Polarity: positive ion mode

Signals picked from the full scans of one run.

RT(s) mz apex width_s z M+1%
968 572.533 2.3e1 4 - -
968 687.662 1.8e1 6 - -
968 685.662 1.6e1 5 - -
968 113.021 1.6e1 8 - -
968 105.958 1.3e1 4 - -
968 627.667 9.1e0 4 - -
969 550.539 4.8e1 34 - -
969 143.964 3.9e1 5 - -
969 602.569 3.7e1 8 - -
969 413.279 2.4e1 4 - -
969 651.663 2.2e1 3 - -
969 637.642 2.1e1 6 - -
969 241.903 1.5e1 6 - -
969 536.523 4.2e1 4 - -
969 577.551 3.7e1 9 - -
969 581.595 3.1e1 5 - -
969 534.511 3.1e1 8 - -
969 595.612 3.0e1 4 - -
969 665.690 2.7e1 6 - -
970 250.187 5.2e1 4 - -
970 671.653 4.5e1 3 - -
970 656.623 2.9e1 6 - -
970 630.608 4.1e1 8 - -
970 243.890 3.5e1 5 - -
970 619.602 3.4e1 7 - -
970 716.702 2.7e1 6 - -
970 186.992 1.8e1 5 - -
970 110.024 1.5e1 5 - -
970 509.497 1.5e1 4 - -
970 500.516 1.5e1 4 - -
971 582.603 5.4e1 5 - -
971 228.204 3.8e1 5 - -
971 672.658 3.2e1 12 - -
971 628.611 2.8e1 5 - -
971 252.238 2.7e1 3 - -
971 686.665 2.1e1 4 - -
971 706.712 2.1e1 5 - -
971 731.675 1.3e1 4 - -
971 606.597 5.9e1 5 - -
971 102.134 3.1e1 15 - -
971 627.579 2.0e1 4 - -
971 715.213 1.5e1 3 - -
972 576.558 5.2e1 5 - -
972 621.625 2.8e1 3 - -
972 223.990 2.2e1 4 - -
972 657.610 2.1e1 7 - -
972 136.030 1.7e1 5 - -
972 625.648 1.7e1 7 - -
972 149.027 1.4e1 9 - -
972 406.340 2.3e1 4 - -
972 709.752 1.2e1 8 - -
973 143.968 4.3e1 11 - -
973 546.494 1.6e1 5 - -
973 505.444 1.5e1 7 - -
973 564.548 5.3e1 5 - -
973 590.574 4.7e1 11 - -
973 623.631 3.5e1 13 - -
974 552.557 5.7e1 14 - -
974 596.621 3.9e1 5 - -
974 624.638 3.7e1 10 - -
974 586.536 2.8e1 9 - -
974 520.496 2.7e1 9 - -
974 623.617 2.6e1 6 - -
974 510.512 2.3e1 4 - -
974 141.001 2.2e1 6 - -
974 273.168 2.1e1 4 - -
974 599.548 1.7e1 5 - -
974 613.565 1.6e1 4 - -
974 541.553 1.4e1 4 - -
974 703.685 1.2e1 4 - -
974 199.197 9.6e0 6 - -
974 648.651 3.9e1 4 - -
974 676.682 3.7e1 12 - -
974 638.658 3.4e1 4 - -
974 684.646 2.0e1 5 - -
974 105.956 1.0e1 8 - -
975 592.582 5.7e1 5 - -
975 243.891 3.3e1 11 - -
975 603.569 3.0e1 9 - -
975 575.533 2.8e1 4 - -
975 649.665 2.6e1 3 - -
975 704.707 2.5e1 4 - -
975 544.479 2.0e1 6 - -
975 492.460 1.5e1 4 - -
975 562.539 3.9e1 6 - -
975 634.162 3.2e1 3 - -
975 111.524 2.2e1 4 - -
975 555.572 2.1e1 11 - -
975 642.220 1.6e1 3 - -
975 519.483 1.3e1 7 - -
975 747.723 8.1e0 3 - -
976 568.589 4.9e1 17 - -
976 146.987 4.3e1 37 - -
976 593.587 3.9e1 13 - -
976 524.518 3.7e1 3 - -
976 633.599 3.3e1 4 - -
976 643.586 2.3e1 6 - -
976 645.624 2.2e1 5 - -
976 582.598 4.7e1 8 - -
976 184.995 4.2e1 7 - -
976 522.517 3.1e1 6 - -
976 549.530 2.4e1 6 - -
976 570.480 2.3e1 5 - -
976 494.467 1.9e1 3 - -
976 547.527 1.8e1 5 - -
977 337.335 4.6e1 5 - -
977 650.672 3.9e1 6 - -
977 588.538 3.0e1 5 - -
977 601.555 2.4e1 6 - -
977 665.659 2.2e1 7 - -
977 113.021 1.8e1 3 - -
977 715.186 1.5e1 4 - -
977 620.623 5.2e1 8 - -
977 622.638 5.0e1 6 - -
977 496.505 2.8e1 4 - -
977 563.538 2.7e1 15 - -
977 141.960 2.0e1 4 - -
977 556.588 2.0e1 5 - -
977 694.724 1.2e1 3 - -
978 590.566 4.7e1 4 - -
978 717.683 1.7e1 5 - -
978 632.621 4.0e1 10 - -
978 540.557 3.9e1 14 - -
978 635.635 3.4e1 4 - -
978 614.559 2.8e1 3 - -
978 570.594 2.1e1 6 - -
978 506.474 2.0e1 5 - -
978 569.599 1.8e1 6 - -
979 518.467 2.0e1 5 - -
979 625.650 1.8e1 5 - -
979 399.312 1.2e1 9 - -
979 554.577 4.6e1 4 - -
979 664.677 3.5e1 3 - -
979 611.619 2.6e1 4 - -
979 575.558 2.5e1 3 - -
979 111.522 2.1e1 6 - -
979 110.023 1.2e1 8 - -
979 149.935 8.6e0 7 - -
980 605.584 3.8e1 2 - -
980 596.620 3.7e1 3 - -
980 588.562 3.5e1 13 - -
980 537.532 2.6e1 5 - -
980 406.336 2.1e1 5 - -
980 391.284 1.8e1 5 - -
980 484.485 1.7e1 9 - -
980 569.482 9.8e0 5 - -
980 650.660 4.7e1 4 - -
980 581.596 2.8e1 6 - -
980 600.558 2.3e1 6 - -
980 470.474 1.2e1 4 - -
980 245.882 1.1e1 5 - -
980 499.501 8.1e0 5 - -
981 564.558 5.0e1 5 - -
981 616.600 3.6e1 10 - -
981 658.631 3.2e1 7 - -
981 661.652 2.4e1 6 - -
981 500.504 1.1e1 6 - -
981 129.986 9.1e0 4 - -
981 610.630 3.9e1 8 - -
981 591.573 3.4e1 7 - -
981 102.134 3.3e1 7 - -
981 559.513 1.7e1 5 - -
981 599.546 1.5e1 3 - -
981 142.998 9.1e0 4 - -
982 636.649 5.6e1 15 - -
982 524.516 3.0e1 5 - -
982 617.581 2.5e1 4 - -
982 647.622 2.2e1 8 - -
982 498.508 1.9e1 3 - -
982 587.557 1.7e1 3 - -
982 103.959 2.5e1 7 - -
982 508.503 2.4e1 9 - -
982 642.599 2.3e1 7 - -
982 569.586 2.3e1 6 - -
982 171.156 1.3e1 6 - -
983 604.586 5.3e1 17 - -
983 538.539 3.9e1 3 - -
983 660.651 3.7e1 8 - -
983 522.512 2.2e1 5 - -
983 584.512 1.2e1 3 - -
983 567.564 3.1e1 5 - -
983 623.652 2.9e1 5 - -
983 645.611 2.6e1 8 - -
983 624.208 2.3e1 4 - -
983 545.490 1.6e1 4 - -
984 692.703 3.2e1 4 - -
984 662.650 3.0e1 4 - -
984 553.559 2.8e1 4 - -
984 537.521 2.4e1 4 - -
984 684.641 2.0e1 4 - -
984 391.292 1.7e1 3 - -
984 655.601 1.4e1 8 - -
984 701.655 1.4e1 6 - -
984 528.533 1.2e1 4 - -
984 618.593 5.3e1 4 - -
984 576.554 3.9e1 12 - -
984 579.562 3.4e1 6 - -
984 143.963 2.9e1 10 - -
984 525.519 2.1e1 5 - -
984 546.513 2.1e1 4 - -
